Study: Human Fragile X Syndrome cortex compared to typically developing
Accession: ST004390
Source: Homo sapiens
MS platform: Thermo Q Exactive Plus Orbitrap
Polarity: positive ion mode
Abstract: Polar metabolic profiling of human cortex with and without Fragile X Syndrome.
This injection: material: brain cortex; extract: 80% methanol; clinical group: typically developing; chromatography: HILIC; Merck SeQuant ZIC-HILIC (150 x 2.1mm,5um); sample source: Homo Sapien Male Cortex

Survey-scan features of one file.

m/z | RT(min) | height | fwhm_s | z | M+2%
118.086 | 8.72 | 6.8e6 | 24 | - | -
114.066 | 8.72 | 6.5e6 | 14 | - | -
111.092 | 8.72 | 1.9e6 | 43 | 1 | -
86.097 | 8.72 | 1.8e6 | 16 | - | -
185.111 | 8.72 | 6.9e5 | 11 | - | -
384.115 | 8.74 | 6.8e5 | 24 | - | -
399.144 | 8.76 | 1.8e6 | 18 | 1 | -
86.061 | 8.81 | 2.8e7 | 21 | - | -
216.063 | 8.81 | 9.8e6 | 21 | 1 | 2
118.086 | 8.81 | 5.3e6 | 13 | - | -
88.040 | 8.81 | 3.2e6 | 13 | - | -
177.059 | 8.81 | 1.1e6 | 28 | - | -
184.080 | 8.81 | 1.0e6 | 21 | - | -
104.071 | 8.84 | 7.2e7 | 11 | 1 | 1
367.139 | 8.84 | 1.5e6 | 18 | 1 | -
206.055 | 8.86 | 1.0e6 | 23 | - | -
125.000 | 8.86 | 9.5e5 | 23 | - | -
246.156 | 8.86 | 8.3e5 | 30 | - | -
184.073 | 8.88 | 1.8e8 | 24 | 1 | 1
147.076 | 8.88 | 3.3e6 | 29 | - | -
88.076 | 8.88 | 2.6e6 | 14 | - | -
198.053 | 8.88 | 1.6e6 | 21 | - | -
98.985 | 8.88 | 1.6e6 | 40 | - | -
185.071 | 8.88 | 6.3e5 | 24 | - | -
176.055 | 8.91 | 1.7e7 | 25 | - | -
158.045 | 8.91 | 9.1e6 | 25 | 1 | -
262.050 | 8.91 | 3.7e6 | 27 | - | -
106.050 | 8.91 | 2.0e6 | 21 | - | -
238.045 | 8.91 | 1.7e6 | 21 | 1 | -
116.034 | 8.91 | 1.6e6 | 16 | 1 | -
156.077 | 8.93 | 3.8e7 | 10 | - | -
134.045 | 8.93 | 1.4e7 | 16 | 1 | 1
159.076 | 8.93 | 8.3e6 | 8 | - | -
178.123 | 8.93 | 2.2e6 | 21 | 1 | -
184.082 | 8.93 | 1.1e6 | 23 | - | -
148.060 | 8.95 | 1.0e8 | 24 | 1 | 1
84.045 | 8.95 | 2.3e7 | 18 | - | -
102.055 | 8.95 | 7.7e6 | 25 | - | -
149.064 | 8.95 | 6.3e6 | 24 | 1 | -
88.040 | 8.95 | 4.2e6 | 20 | - | -
